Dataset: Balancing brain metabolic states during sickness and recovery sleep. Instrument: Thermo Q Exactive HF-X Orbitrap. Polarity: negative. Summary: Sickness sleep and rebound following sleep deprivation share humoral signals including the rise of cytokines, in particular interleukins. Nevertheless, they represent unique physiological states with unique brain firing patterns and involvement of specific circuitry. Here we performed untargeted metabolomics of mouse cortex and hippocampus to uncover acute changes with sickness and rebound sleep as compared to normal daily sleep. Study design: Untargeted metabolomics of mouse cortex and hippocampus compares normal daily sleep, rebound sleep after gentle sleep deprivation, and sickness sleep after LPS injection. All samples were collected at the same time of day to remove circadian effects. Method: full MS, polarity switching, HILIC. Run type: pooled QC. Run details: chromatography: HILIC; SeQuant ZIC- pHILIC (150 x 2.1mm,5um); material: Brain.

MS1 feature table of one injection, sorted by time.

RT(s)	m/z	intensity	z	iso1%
94	284.658	6.8e5	-	-
94	281.881	6.8e5	-	-
94	282.318	6.5e5	-	-
94	282.242	6.0e5	-	-
94	395.244	5.7e5	-	-
94	283.242	5.2e5	-	-
94	268.264	5.0e5	-	-
94	385.179	5.0e5	-	-
94	371.280	4.9e5	-	-
94	771.506	4.9e5	1	59
94	310.311	4.4e5	-	-
94	358.993	3.7e5	-	-
94	211.134	3.6e5	-	-
94	286.271	3.2e5	-	-
95	129.092	4.0e6	1	11
95	242.176	3.5e6	1	13
95	283.304	2.3e6	-	-
95	255.225	1.0e6	-	-
95	141.092	4.8e5	-	-
95	99.045	4.5e5	-	-
95	145.087	3.5e5	-	-
95	166.051	3.4e5	-	-
95	223.134	3.4e5	-	-
96	464.315	7.0e5	-	-
96	282.290	6.4e5	-	-
96	155.108	5.8e5	-	-
96	789.577	3.4e5	-	-
96	231.103	3.4e5	-	-
97	87.045	3.5e6	-	-
97	226.181	9.8e5	-	-
97	111.045	4.2e5	-	-
97	127.040	3.9e5	-	-
97	221.155	3.3e5	-	-
97	165.037	3.2e5	-	-
98	93.034	3.9e6	-	-
98	112.985	3.7e6	-	-
98	500.278	3.3e6	1	27
98	462.299	2.1e6	1	25
98	171.103	1.6e6	-	-
98	185.028	1.1e6	-	-
98	163.113	7.5e5	-	-
98	528.309	6.1e5	1	33
98	241.085	6.0e5	-	-
98	113.061	5.4e5	-	-
98	431.229	4.7e5	-	-
98	153.092	3.8e5	-	-
98	791.593	3.7e5	-	-
98	212.166	3.7e5	-	-
98	68.996	3.5e5	-	-
98	241.108	3.1e5	-	-
99	138.020	3.5e6	-	-
99	478.294	2.8e6	1	27
99	480.309	1.5e6	-	-
99	159.066	9.3e5	-	-
99	163.076	5.9e5	-	-
99	215.111	5.3e5	-	-
99	214.054	4.9e5	-	-
99	483.116	4.7e5	-	-
100	436.283	6.0e5	-	-
100	228.160	5.2e5	-	-
100	282.320	3.2e5	-	-
103	300.181	2.5e6	1	17
103	105.038	2.0e6	-	-
103	452.278	1.8e6	1	27
103	357.203	1.3e6	1	22
103	463.283	6.1e5	-	-
103	301.121	5.3e5	-	-
103	300.158	3.9e5	-	-
103	199.769	3.9e5	-	-
103	481.313	3.7e5	-	-
103	628.326	3.6e5	-	-
103	199.007	3.6e5	-	-
104	437.267	1.5e6	1	27
104	99.009	6.0e5	-	-
104	604.326	5.6e5	-	-
104	149.061	5.5e5	-	-
104	213.964	4.1e5	-	-
104	403.020	3.4e5	-	-
105	106.041	3.1e6	-	-
105	157.087	1.2e6	-	-
105	461.267	8.4e5	-	-
105	137.024	3.6e5	-	-
105	341.019	3.1e5	-	-
105	82.041	3.0e5	-	-
105	522.357	2.9e5	-	-
105	490.294	2.9e5	-	-
106	138.020	3.8e6	-	-
106	582.342	3.6e6	1	30
106	171.012	2.2e6	-	-
106	225.008	2.2e6	-	-
106	584.357	2.0e6	1	37
106	254.116	1.8e6	-	-
106	131.071	1.3e6	-	-
106	520.341	6.4e5	1	27
106	206.082	5.6e5	-	-
106	419.257	4.7e5	-	-
106	227.129	4.4e5	-	-
106	170.119	4.3e5	-	-
106	202.108	4.1e5	-	-
106	226.007	4.0e5	-	-
106	155.071	3.7e5	-	-
106	457.236	3.7e5	-	-
106	433.236	3.6e5	-	-
106	199.097	3.0e5	-	-
106	580.326	2.9e5	-	-
107	494.325	2.2e6	1	29
107	151.040	1.5e6	-	-
107	464.278	1.2e6	1	21
107	468.249	5.1e5	-	-
107	185.082	4.7e5	-	-
107	180.019	4.5e5	-	-
107	165.056	4.1e5	-	-
107	152.996	3.9e5	-	-
107	225.186	3.2e5	-	-
108	237.124	4.9e6	-	-
108	167.020	1.6e6	-	-
108	261.134	1.3e6	-	-
108	135.045	1.0e6	-	-
108	245.007	9.9e5	-	-
108	222.026	9.0e5	-	-
108	143.071	8.0e5	-	-
108	107.036	6.1e5	-	-
108	297.134	5.3e5	-	-
108	132.057	5.3e5	-	-
108	236.106	4.8e5	-	-
108	157.050	4.3e5	-	-
108	159.102	3.6e5	-	-
108	148.052	3.3e5	-	-
109	87.045	4.8e6	-	-
109	117.056	4.5e6	-	-
109	85.029	2.7e6	-	-
109	73.029	2.6e6	-	-
109	103.040	1.6e6	-	-
109	123.056	1.2e6	-	-
109	78.959	1.2e6	-	-
109	469.100	9.0e5	-	-
109	186.113	7.1e5	-	-
109	306.076	5.8e5	-	-
109	173.045	5.7e5	-	-
109	201.113	5.6e5	-	-
109	310.129	5.5e5	-	-
109	130.051	5.5e5	-	-
109	156.067	4.8e5	-	-
109	194.049	4.7e5	-	-
109	143.035	4.6e5	-	-
109	170.082	4.1e5	-	-
109	137.036	3.8e5	-	-
109	226.108	3.2e5	-	-
111	123.022	3.8e6	1	3
111	128.035	3.8e6	-	-
111	96.970	2.1e6	-	-
111	244.119	6.9e5	-	-
112	188.093	2.1e6	1	9
112	187.097	8.8e5	-	-
112	237.091	7.1e5	-	-
112	87.009	6.2e5	-	-
112	140.072	4.1e5	-	-
112	119.035	3.2e5	-	-
112	146.046	3.1e5	-	-
113	169.098	3.8e6	1	10
113	156.946	1.5e6	-	-
113	78.959	9.7e5	-	-
113	102.056	9.7e5	-	-
113	171.066	7.1e5	1	10
113	242.103	6.0e5	-	-
113	234.923	5.9e5	-	-
113	147.030	4.6e5	-	-
113	189.077	3.3e5	-	-
113	215.092	3.3e5	-	-
114	128.035	4.5e6	-	-
114	123.022	4.1e6	1	3
114	129.092	2.4e6	-	-
114	96.969	2.1e6	-	-
114	170.997	1.6e6	-	-
114	86.975	4.9e5	-	-
114	116.928	4.7e5	-	-
114	139.016	3.5e5	-	-
116	75.003	8.7e5	-	-
116	75.007	6.0e5	-	-
116	377.142	5.4e5	-	-
118	73.030	2.1e6	-	-
118	172.958	5.5e5	-	-
120	93.034	4.0e6	-	-
121	174.956	1.9e6	-	-
121	166.051	3.2e5	-	-
123	129.092	2.6e6	-	-
125	165.041	2.2e6	-	-
126	695.428	7.8e5	-	-
128	87.045	3.4e6	-	-
128	150.004	3.9e5	-	-
130	128.035	4.3e6	-	-
131	106.041	1.9e6	-	-
131	108.996	3.1e5	-	-
132	121.029	4.4e6	-	-
132	138.019	3.8e6	-	-
132	105.936	8.2e5	-	-
132	842.556	4.0e5	-	-
132	107.934	3.4e5	-	-
133	128.035	4.4e6	1	6
133	129.092	2.7e6	-	-
